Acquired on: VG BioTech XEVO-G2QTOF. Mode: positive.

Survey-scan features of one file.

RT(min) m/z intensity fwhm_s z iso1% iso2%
12.03 853.569 1.4e2 9 - - -
12.03 685.559 1.4e2 5 - - -
12.03 391.278 1.3e2 6 - - -
12.05 661.460 8.6e2 4 1 31 -
12.05 171.149 5.0e2 12 - - -
12.05 640.530 3.9e2 3 1 34 -
12.05 182.190 2.9e2 17 - - -
12.05 728.603 1.7e2 9 - - -
12.05 509.218 1.7e2 8 - - -
12.05 617.435 6.6e2 6 1 37 39
12.05 838.587 5.5e2 5 - - -
12.05 231.103 2.4e2 10 - - -
12.05 552.484 2.1e2 8 - - -
12.05 111.092 1.5e2 8 - - -
12.05 150.935 1.3e2 6 - - -
12.06 617.444 7.3e2 8 1 25 36
12.06 573.412 4.9e2 7 1 39 -
12.06 367.185 4.2e2 4 - - -
12.06 750.531 3.3e2 7 - - -
12.06 136.022 2.5e2 5 - - -
12.06 794.529 2.4e2 7 - - -
12.06 187.125 2.3e2 9 - - -
12.06 721.484 1.7e2 15 - - -
12.06 132.138 1.5e2 8 - - -
12.06 350.182 1.4e2 4 - - -
12.09 706.505 3.7e2 7 - - -
12.09 441.339 2.2e2 4 - - -
12.09 246.118 1.7e2 8 - - -
12.10 485.366 2.9e2 8 - - -
12.10 441.328 2.3e2 8 - - -
12.10 229.139 1.8e2 12 - - -
12.10 114.090 1.6e2 6 - - -
12.10 598.627 1.6e2 8 - - -
12.10 136.084 1.5e2 3 - - -
12.10 337.203 1.5e2 8 - - -
12.10 102.073 1.3e2 7 - - -
12.11 235.179 2.3e2 6 - - -
12.11 541.219 1.7e2 5 - - -
12.11 112.085 1.5e2 5 - - -
12.11 415.185 1.3e2 5 - - -
12.12 124.087 4.7e2 28 - - -
12.12 640.538 2.7e2 4 - - -
12.12 530.391 2.0e2 6 - - -
12.12 466.334 4.6e2 4 - - -
12.12 347.176 2.8e2 7 - - -
12.12 837.583 2.8e2 4 - - -
12.12 422.305 1.4e2 11 - - -
12.13 427.377 5.7e2 5 1 38 -
12.13 349.182 4.4e2 4 - - -
12.13 111.089 2.2e2 3 - - -
12.13 363.166 1.8e2 8 - - -
12.13 170.099 1.7e2 7 - - -
12.13 574.404 1.4e2 4 - - -
12.14 427.383 5.1e2 4 - - -
12.14 254.151 4.0e2 11 1 19 -
12.14 338.345 3.3e2 6 - - -
12.14 138.091 1.9e2 3 - - -
12.15 254.157 3.2e2 18 - - -
12.15 355.411 2.1e2 3 - - -
12.15 705.513 1.5e2 4 - - -
12.15 224.167 1.5e2 6 - - -
12.16 279.092 1.8e2 8 - - -
12.16 793.562 1.4e2 3 - - -
12.17 207.158 3.8e2 7 - - -
12.17 353.206 2.2e2 10 - - -
12.17 383.179 2.0e2 8 - - -
12.17 809.539 1.8e2 4 - - -
12.17 379.152 1.7e2 6 - - -
12.17 793.528 1.4e2 5 - - -
12.18 233.077 2.5e2 13 - - -
12.18 189.957 1.4e2 11 - - -
12.19 236.143 3.8e2 15 - - -
12.19 541.233 1.7e2 4 - - -
12.19 338.340 4.1e2 7 - - -
12.19 103.954 1.6e2 8 - - -
12.19 142.097 1.5e2 4 - - -
12.19 284.325 1.4e2 4 - - -
12.19 765.504 1.4e2 8 - - -
12.19 731.137 1.4e2 7 - - -
12.20 152.109 2.5e2 3 - - -
12.20 111.020 1.4e2 10 - - -
12.23 385.197 1.5e2 9 - - -
12.23 532.335 1.5e2 6 - - -
12.24 429.233 1.8e2 20 - - -
12.24 88.076 1.4e2 14 - - -
12.25 369.204 2.2e2 4 - - -
12.25 112.088 1.5e2 8 - - -
12.25 589.408 1.4e2 7 - - -
12.26 182.187 2.2e2 7 - - -
12.26 136.022 1.7e2 4 - - -
12.26 189.965 1.6e2 5 - - -
12.26 526.246 1.3e2 5 - - -
12.27 171.149 4.7e2 25 - - -
12.27 337.218 2.2e2 7 - - -
12.27 326.374 1.4e2 7 - - -
12.27 275.989 1.4e2 2 - - -
12.28 240.158 1.9e2 8 - - -
12.28 242.285 3.3e2 12 - - -
12.28 254.153 2.7e2 3 - - -
12.28 351.197 2.4e2 6 - - -
12.28 383.188 1.5e2 6 - - -
12.28 128.107 1.3e2 7 - - -
12.29 289.140 7.0e2 16 - - -
12.29 142.096 1.6e2 5 - - -
12.29 179.063 1.6e2 4 - - -
12.30 207.155 2.3e2 3 - - -
12.30 129.065 1.6e2 6 - - -
12.31 234.968 3.5e2 4 - - -
12.31 399.198 2.6e2 9 - - -
12.32 381.169 2.8e2 2 - - -
12.32 234.959 2.6e2 8 - - -
12.32 106.905 2.3e2 4 - - -
12.32 565.155 1.7e2 6 - - -
12.32 191.959 1.5e2 6 - - -
12.32 231.100 3.9e2 4 - - -
12.32 251.185 2.5e2 17 - - -
12.32 79.021 1.7e2 5 - - -
12.33 153.141 4.3e2 6 - - -
12.33 351.189 3.9e2 9 - - -
12.33 509.223 2.2e2 5 - - -
12.33 207.163 2.1e2 8 - - -
12.33 871.178 1.7e2 4 - - -
12.33 567.164 1.3e2 8 - - -
12.34 429.245 2.8e2 7 - - -
12.34 381.174 2.6e2 4 - - -
12.34 152.107 2.2e2 8 - - -
12.34 593.276 1.4e2 16 - - -
12.37 231.098 2.6e2 9 - - -
12.37 202.180 1.5e2 4 - - -
12.38 124.087 5.4e2 11 - - -
12.38 235.181 2.6e2 7 - - -
12.38 441.273 1.3e2 7 - - -
12.38 151.094 1.3e2 5 - - -
12.38 187.128 2.4e2 9 - - -
12.38 363.151 2.3e2 3 - - -
12.38 317.136 1.5e2 13 - - -
12.38 191.961 1.3e2 7 - - -
12.39 347.186 2.2e2 4 - - -
12.39 102.072 1.6e2 5 - - -
12.40 284.332 2.3e2 11 - - -
12.40 837.565 1.4e2 3 - - -
12.40 103.957 1.3e2 18 - - -
12.42 289.141 8.0e2 28 1 21 -
12.42 207.158 2.9e2 2 - - -
12.42 240.155 1.6e2 4 - - -
12.43 365.179 4.0e2 6 - - -
12.43 366.371 2.1e2 6 - - -
12.43 507.206 1.7e2 6 - - -
12.43 391.283 1.7e2 2 - - -
12.43 142.098 1.3e2 8 - - -
12.43 281.249 1.3e2 5 - - -
12.44 111.091 2.4e2 2 - - -
12.44 809.548 1.7e2 7 - - -
12.44 428.992 1.5e2 4 - - -
12.44 246.121 1.4e2 8 - - -
12.44 108.903 1.3e2 5 - - -
12.45 367.185 3.9e2 17 - - -
12.45 347.174 1.8e2 5 - - -
12.45 141.136 1.7e2 8 - - -
12.45 509.229 1.4e2 4 - - -
12.45 112.084 1.3e2 2 - - -
12.45 335.195 6.2e2 3 - - -
12.45 171.152 4.4e2 5 - - -
12.45 236.963 4.1e2 10 - - -
12.45 399.195 2.4e2 10 - - -
12.45 429.247 2.0e2 5 - - -
12.45 129.064 1.6e2 17 - - -
12.45 139.915 1.5e2 15 - - -
12.46 337.219 2.2e2 6 - - -
12.46 284.339 2.1e2 4 - - -
12.46 538.171 1.3e2 10 - - -
12.47 536.171 4.6e2 10 - - -
12.47 122.923 1.9e2 2 - - -
12.47 541.213 1.3e2 2 - - -
12.48 526.230 3.6e2 24 - - -
12.48 349.184 3.4e2 5 - - -
12.48 569.370 3.0e2 6 - - -
12.48 354.417 2.2e2 11 - - -
12.48 275.125 2.0e2 9 - - -
12.48 560.092 1.9e2 4 - - -
12.48 273.173 1.6e2 8 - - -
12.48 279.103 1.5e2 7 - - -
12.48 326.372 1.4e2 2 - - -
12.49 507.215 2.7e2 8 - - -
12.49 242.288 2.3e2 4 - - -
12.52 111.090 1.7e2 5 - - -
12.53 234.963 5.1e2 10 - - -
12.53 536.153 3.2e2 6 - - -
12.53 279.093 2.4e2 9 - - -
12.53 331.150 1.8e2 13 - - -
12.53 565.151 1.7e2 5 - - -
12.53 235.183 1.6e2 6 - - -
12.53 100.075 1.5e2 8 - - -
12.53 114.092 1.5e2 12 - - -
12.53 391.289 1.5e2 5 - - -
12.53 273.111 1.3e2 8 - - -
12.53 124.085 4.1e2 10 - - -
12.53 242.282 3.8e2 4 - - -
12.53 365.166 3.4e2 6 - - -
12.53 381.167 3.4e2 8 - - -
12.53 254.149 3.3e2 5 - - -
12.53 383.180 2.0e2 6 - - -
12.53 273.167 1.8e2 8 - - -
12.54 559.092 3.9e2 7 - - -
12.54 527.234 2.2e2 22 - - -
12.54 355.414 2.2e2 6 - - -
12.54 187.127 2.1e2 8 - - -
12.54 749.522 1.4e2 8 - - -
12.54 334.048 1.3e2 5 - - -
12.54 229.139 1.3e2 7 - - -
12.55 537.167 2.5e2 11 - - -
12.55 526.221 2.2e2 4 - - -
12.55 413.180 1.7e2 15 - - -
12.55 207.164 1.7e2 5 - - -
12.55 145.986 1.6e2 6 - - -
12.56 236.140 2.5e2 4 - - -
12.56 517.298 2.1e2 11 - - -
12.56 103.955 1.9e2 6 - - -
12.56 111.094 1.8e2 9 - - -
12.56 429.000 1.7e2 4 - - -
12.56 115.087 1.5e2 19 - - -
12.57 231.099 3.8e2 3 - - -
12.57 536.163 3.5e2 4 - - -
12.57 233.076 2.6e2 13 - - -
12.57 541.217 1.9e2 2 - - -
12.57 207.158 3.3e2 2 - - -
12.57 240.157 1.6e2 4 - - -
12.57 337.212 1.4e2 7 - - -
12.57 111.022 1.4e2 3 - - -
12.57 541.237 1.3e2 5 - - -
12.58 235.179 2.2e2 8 - - -
12.58 138.090 2.1e2 3 - - -
12.58 189.961 1.8e2 4 - - -
12.58 538.156 1.4e2 6 - - -
12.59 365.157 2.0e2 6 - - -
12.59 141.136 1.5e2 9 - - -
12.59 158.155 1.3e2 6 - - -
12.60 349.178 5.3e2 12 1 27 -
12.60 182.190 4.1e2 13 - - -
12.60 335.204 3.9e2 7 - - -
12.60 171.147 3.5e2 6 - - -
12.60 136.021 2.1e2 10 - - -
12.61 153.139 8.9e2 7 - - -
12.61 130.159 7.4e2 25 - - -
12.61 351.193 4.8e2 10 - - -
12.61 141.140 1.8e2 9 - - -
12.61 242.286 1.7e2 2 - - -
12.62 152.106 2.1e2 13 - - -
12.62 113.105 1.3e2 5 - - -
12.63 112.090 1.8e2 7 - - -
12.63 130.122 1.7e2 7 - - -
12.63 721.490 1.3e2 4 - - -
12.66 254.153 6.0e2 5 - - -
12.66 507.207 2.4e2 5 - - -
12.66 187.126 2.2e2 10 - - -
12.66 236.144 4.9e2 10 1 27 -
12.66 363.155 3.2e2 5 - - -
12.66 277.107 1.4e2 4 - - -
12.67 116.106 2.2e2 6 - - -
12.67 102.090 1.9e2 8 - - -
12.67 170.094 1.8e2 4 - - -
12.67 252.217 1.3e2 2 - - -
12.68 236.965 4.8e2 1 - - -
12.68 367.190 2.7e2 6 - - -
12.69 111.091 3.7e2 2 - - -
12.69 112.086 2.9e2 9 - - -
12.69 429.244 1.8e2 7 - - -
12.69 422.302 1.4e2 6 - - -
12.70 369.204 1.6e2 7 - - -
12.70 240.162 1.4e2 4 - - -
12.70 128.108 1.9e2 5 - - -
12.71 365.174 3.2e2 10 - - -
12.71 170.095 2.0e2 4 - - -
12.72 565.142 1.5e2 13 - - -
12.72 139.915 1.4e2 5 - - -
12.72 246.118 1.3e2 5 - - -
12.73 153.138 4.2e2 4 - - -
12.73 381.166 2.4e2 3 - - -
12.73 231.100 1.9e2 5 - - -
12.73 234.972 1.7e2 3 - - -
12.73 349.175 4.2e2 3 - - -
12.73 321.133 1.8e2 4 - - -
12.74 335.197 3.8e2 4 - - -
12.74 130.155 2.3e2 3 - - -
12.74 112.084 2.2e2 8 - - -
12.75 171.148 3.4e2 4 - - -
12.75 347.182 2.6e2 6 - - -
12.75 351.189 2.5e2 5 - - -
12.75 138.089 1.4e2 6 - - -
12.76 532.319 1.4e2 2 - - -
12.79 138.055 6.2e2 4 - - -
12.79 236.956 3.0e2 7 - - -
12.79 343.916 2.3e2 5 - - -
12.81 158.988 8.1e2 4 - - -
12.81 117.959 5.5e2 3 - - -
12.81 125.985 3.8e2 3 - - -
12.81 138.978 2.5e2 3 - - -
12.82 256.920 4.4e2 5 - - -
12.82 92.505 3.0e2 4 - - -
12.82 449.109 2.3e2 3 - - -
12.84 169.086 4.6e2 7 - - -
12.84 258.911 2.6e2 3 - - -
12.84 181.987 2.5e2 2 - - -
12.85 178.989 5.8e2 6 - - -
12.85 155.968 1.8e2 5 - - -
12.86 137.964 4.9e2 6 - - -
12.86 125.962 2.1e2 6 - - -
12.86 200.973 1.7e2 7 - - -
12.87 141.956 5.6e2 3 - - -
12.87 140.952 3.9e2 6 - - -
12.87 171.993 2.1e2 5 - - -
12.87 125.967 1.4e2 5 - - -
12.87 243.876 1.3e2 5 - - -
12.87 193.012 1.3e2 4 - - -
12.88 149.987 7.0e2 7 - - -
12.88 130.008 5.3e2 7 - - -
12.88 127.968 2.5e2 4 - - -
12.88 108.961 2.2e2 5 - - -
12.88 130.492 1.8e2 6 - - -
12.88 151.977 1.3e2 8 - - -
12.89 167.998 8.3e2 5 - - -
12.89 176.953 3.9e2 2 - - -
12.89 153.957 1.5e2 7 - - -
12.89 231.950 1.3e2 7 - - -
12.89 98.983 1.3e2 5 - - -
12.90 174.955 6.6e2 3 - - -
12.90 172.956 3.6e2 3 - - -
12.90 249.913 2.6e2 5 - - -
12.90 256.916 6.0e2 8 - - -
12.90 258.913 2.8e2 4 - - -
12.90 168.992 1.4e2 3 - - -
12.93 213.887 4.4e2 5 - - -
12.93 160.983 3.6e2 3 - - -
12.93 255.917 2.8e2 7 - - -
12.93 243.881 2.1e2 5 - - -
12.93 286.905 1.9e2 3 - - -
12.93 183.960 1.5e2 5 - - -
12.93 171.150 1.5e2 4 - - -
12.94 254.915 6.1e2 6 - - -
12.94 341.811 2.2e2 3 - - -
12.94 146.981 2.1e2 7 - - -
12.94 214.896 1.9e2 5 - - -
12.94 242.980 1.8e2 9 - - -
12.94 144.980 5.3e2 8 - - -
12.94 178.992 3.7e2 6 - - -
12.94 111.524 2.7e2 5 - - -
12.94 102.013 2.6e2 10 - - -
12.94 239.891 2.2e2 5 - - -
12.95 284.908 3.0e2 6 - - -
12.95 258.886 2.7e2 5 - - -
12.95 274.857 2.1e2 4 - - -
12.95 283.907 1.9e2 5 - - -
12.96 124.956 2.3e2 9 - - -
12.96 137.984 1.7e2 3 - - -
12.96 190.972 1.4e2 2 - - -
12.96 158.002 8.1e2 13 - - -
12.96 152.993 2.0e2 9 - - -
12.98 109.021 2.8e2 8 - - -
12.98 113.018 2.1e2 9 - - -
12.98 109.524 1.7e2 4 - - -
12.99 181.974 2.0e2 8 - - -
12.99 274.860 1.8e2 4 - - -
12.99 137.966 1.6e2 3 - - -
13.00 169.977 7.6e2 28 - - -
13.00 110.521 5.6e2 9 - - -
13.00 143.040 2.7e2 14 - - -
13.00 158.989 1.6e2 6 - - -
13.00 181.982 1.5e2 7 - - -
13.01 169.964 5.9e2 8 - - -
13.01 153.010 1.9e2 8 - - -
13.01 90.006 1.3e2 9 - - -
13.02 242.885 2.8e2 8 - - -
13.02 138.477 1.4e2 4 - - -
13.04 114.970 2.4e2 6 - - -
13.04 137.988 2.1e2 14 - - -
13.04 126.957 1.5e2 18 - - -
13.04 144.977 1.5e2 6 - - -
13.04 127.966 1.4e2 11 - - -
13.07 108.959 1.7e2 11 - - -
13.08 202.952 6.1e2 20 - - -
13.08 98.512 3.7e2 15 - - -
13.08 142.964 2.4e2 9 - - -
13.08 97.967 2.3e2 6 - - -
13.08 193.930 2.1e2 6 - - -
13.08 139.966 2.0e2 6 - - -
13.11 155.966 1.8e2 10 - - -
13.12 154.969 4.4e2 9 - - -
13.12 111.967 1.5e2 6 - - -
13.13 184.986 8.1e2 9 - - -
13.13 186.984 3.1e2 6 - - -
13.13 147.970 2.2e2 7 - - -
13.15 236.940 1.5e2 6 - - -
13.16 183.987 2.6e2 17 - - -
13.16 140.950 1.6e2 9 - - -
13.17 171.992 8.7e2 20 - - -
13.20 241.881 2.7e2 5 - - -
13.20 184.962 1.8e2 13 - - -
13.21 137.964 2.9e2 13 - - -
13.22 199.987 4.1e2 19 - - -
13.22 187.958 1.8e2 12 - - -
